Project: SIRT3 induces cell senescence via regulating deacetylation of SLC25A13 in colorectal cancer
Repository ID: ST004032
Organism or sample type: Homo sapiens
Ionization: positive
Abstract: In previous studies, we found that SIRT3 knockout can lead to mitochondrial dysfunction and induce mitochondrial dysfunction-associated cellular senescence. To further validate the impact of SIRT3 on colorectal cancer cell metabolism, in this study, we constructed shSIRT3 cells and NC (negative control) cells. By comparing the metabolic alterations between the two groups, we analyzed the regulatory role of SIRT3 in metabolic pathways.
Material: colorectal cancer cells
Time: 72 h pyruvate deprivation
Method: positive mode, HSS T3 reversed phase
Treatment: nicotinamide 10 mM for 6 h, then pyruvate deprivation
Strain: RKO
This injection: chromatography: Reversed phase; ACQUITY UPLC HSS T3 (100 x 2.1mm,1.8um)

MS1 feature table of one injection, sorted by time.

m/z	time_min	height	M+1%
374.2266	8.38	6.4e5	-
347.1795	8.38	5.5e5	-
169.0753	8.38	5.3e5	-
224.0907	8.38	4.3e5	-
432.0237	8.38	4.1e5	-
457.1096	8.39	1.5e6	20
217.0962	8.39	8.7e5	-
218.1741	8.39	7.6e5	-
406.1621	8.39	7.3e5	-
399.1255	8.39	7.1e5	-
194.0474	8.39	4.3e5	-
117.1020	8.39	3.9e5	-
124.0866	8.41	3.4e6	-
169.9765	8.41	1.6e6	-
199.9869	8.41	1.4e6	-
171.9921	8.41	1.2e6	-
519.1912	8.41	4.4e5	-
85.0772	8.41	3.9e5	-
318.1432	8.42	7.9e5	-
578.2460	8.42	6.2e5	-
432.2782	8.42	6.0e5	-
219.1117	8.42	5.7e5	-
357.2127	8.44	3.1e6	40
460.2517	8.44	1.8e6	24
160.0961	8.44	1.4e6	-
247.1100	8.44	7.8e5	-
244.0804	8.44	7.0e5	-
278.0679	8.44	6.1e5	-
309.8543	8.44	4.5e5	-
386.1553	8.44	3.8e5	-
449.2042	8.46	1.3e6	-
705.0511	8.46	8.3e5	53
651.0488	8.46	6.7e5	-
857.3657	8.46	6.5e5	-
857.2650	8.46	6.4e5	-
779.7870	8.46	5.5e5	-
216.0857	8.46	5.3e5	-
769.0549	8.46	5.3e5	-
190.1217	8.46	5.0e5	-
404.1466	8.46	4.9e5	-
651.1250	8.46	4.6e5	-
399.2580	8.46	4.0e5	-
328.1848	8.46	3.9e5	-
427.2624	8.46	3.5e5	69
150.0577	8.47	3.2e6	10
174.0576	8.47	1.6e6	-
208.0628	8.47	1.5e6	-
104.0528	8.47	1.4e6	-
133.0313	8.47	1.3e6	-
428.2023	8.47	1.1e6	-
214.0498	8.47	1.1e6	-
779.6057	8.47	1.0e6	-
705.3023	8.47	9.5e5	-
360.2109	8.47	8.8e5	-
167.0808	8.47	7.8e5	-
705.2191	8.47	6.9e5	64
769.3293	8.47	6.9e5	-
439.0991	8.47	6.6e5	-
650.8951	8.47	6.5e5	-
659.8983	8.47	6.2e5	-
650.9721	8.47	5.9e5	-
659.9764	8.47	5.8e5	-
342.2370	8.47	5.7e5	-
857.4658	8.47	5.7e5	-
479.1781	8.47	5.6e5	-
857.5662	8.47	5.6e5	-
768.9639	8.47	5.6e5	-
952.6271	8.47	5.5e5	-
705.4696	8.47	4.7e5	-
857.6658	8.47	4.4e5	-
705.3852	8.47	4.0e5	-
420.7245	8.49	3.2e6	43
252.1217	8.49	2.0e6	11
159.0645	8.49	1.7e6	-
714.5553	8.49	1.3e6	80
320.6984	8.49	1.1e6	34
440.1463	8.49	1.1e6	35
714.6389	8.49	1.0e6	-
779.6962	8.49	9.2e5	-
320.9493	8.49	8.5e5	-
659.7439	8.49	7.9e5	-
769.2382	8.49	7.5e5	-
779.3319	8.49	6.8e5	-
840.4417	8.49	6.5e5	-
230.0446	8.49	5.7e5	-
714.9723	8.49	5.2e5	-
715.0556	8.49	4.6e5	-
779.9693	8.49	4.6e5	-
846.0595	8.49	4.5e5	-
651.2024	8.49	4.4e5	-
651.2797	8.49	3.4e5	-
190.0887	8.50	3.5e6	-
362.2395	8.50	2.4e6	-
241.1082	8.50	1.7e6	23
714.7224	8.50	1.1e6	-
779.5145	8.50	9.2e5	-
705.1354	8.50	9.2e5	-
714.4719	8.50	7.8e5	182
659.8208	8.50	7.8e5	-
769.1468	8.50	6.7e5	-
659.6666	8.50	6.2e5	-
154.1220	8.50	5.8e5	-
481.2092	8.50	4.4e5	-
659.5903	8.50	4.3e5	-
195.0869	8.50	4.2e5	-
769.4212	8.50	4.2e5	-
160.0419	8.50	4.0e5	-
114.0911	8.52	4.3e6	6
375.1280	8.52	1.1e6	-
134.9927	8.52	9.4e5	-
113.0595	8.52	9.0e5	-
385.3153	8.52	7.7e5	-
779.4233	8.52	7.5e5	-
704.9680	8.52	6.6e5	-
418.1621	8.52	5.5e5	-
129.1018	8.52	4.7e5	-
714.3884	8.52	4.2e5	-
779.2409	8.52	4.1e5	-
845.9602	8.52	3.6e5	-
704.8841	8.52	3.4e5	-
225.1222	8.52	3.4e5	-
204.1234	8.54	2.3e6	-
172.0960	8.54	9.9e5	-
214.1063	8.54	7.2e5	-
474.2311	8.54	6.4e5	-
261.1432	8.54	4.5e5	-
520.3302	8.54	3.9e5	-
380.8837	8.54	3.9e5	51
952.5162	8.54	3.8e5	-
217.1061	8.54	3.8e5	-
212.0907	8.55	6.5e5	-
190.1065	8.55	3.9e5	-
274.1634	8.57	7.7e5	-
332.1798	8.57	4.9e5	-
779.8785	8.57	4.5e5	-
344.2526	8.57	4.1e5	-
451.2161	8.57	3.4e5	-
313.1530	8.59	2.0e6	-
247.0734	8.59	7.6e5	-
112.0755	8.60	1.3e6	-
323.1043	8.60	1.2e6	-
991.2428	8.60	4.2e5	-
291.1323	8.60	4.1e5	-
238.0706	8.62	2.2e6	-
414.2464	8.62	1.0e6	-
99.5312	8.62	9.1e5	-
90.5260	8.62	8.6e5	-
393.1383	8.62	4.9e5	-
186.1116	8.62	3.7e5	-
517.1939	8.63	5.8e5	-
308.0894	8.63	5.3e5	-
381.0986	8.65	4.3e6	34
502.1828	8.65	7.2e5	-
464.2038	8.65	6.1e5	-
438.2034	8.65	6.1e5	-
382.0966	8.65	5.6e5	-
162.0034	8.65	4.9e5	-
346.1954	8.65	3.8e5	-
470.3678	8.67	1.9e6	25
498.3989	8.67	1.4e6	29
318.1797	8.67	6.5e5	-
491.2970	8.67	3.6e5	-
252.1217	8.67	3.5e5	-
243.1327	8.68	8.8e5	-
352.1637	8.68	4.1e5	-
932.9346	8.68	3.4e5	-
260.1843	8.70	9.7e5	-
231.0422	8.70	6.1e5	-
295.1273	8.70	4.5e5	-
149.0227	8.72	5.4e6	-
532.9958	8.72	9.0e5	-
532.7448	8.72	7.9e5	-
470.1570	8.72	3.6e5	-
185.1064	8.75	9.1e5	-
184.0989	8.75	4.9e5	-
188.1272	8.77	1.5e6	-
210.1090	8.77	1.0e6	-
190.0490	8.77	3.9e5	-
588.4063	8.78	2.5e6	32
167.0331	8.78	2.4e6	8
170.1168	8.78	1.6e6	-
206.0472	8.78	1.2e6	-
303.1720	8.78	1.0e6	-
142.1220	8.78	8.0e5	-
180.0647	8.78	7.2e5	-
126.0909	8.78	5.7e5	-
611.4824	8.78	3.5e5	-
105.0334	8.78	3.5e5	-
86.0061	8.80	8.3e5	-
348.0685	8.80	8.1e5	-
172.0055	8.80	5.8e5	-
583.4509	8.80	4.2e5	-
128.0160	8.80	4.2e5	-
132.0109	8.80	4.0e5	-
167.0120	8.80	3.5e5	-
169.0851	8.80	3.5e5	-
186.1480	8.81	6.5e5	-
321.5969	8.83	3.3e6	32
184.0596	8.83	1.1e6	-
224.0729	8.83	6.0e5	-
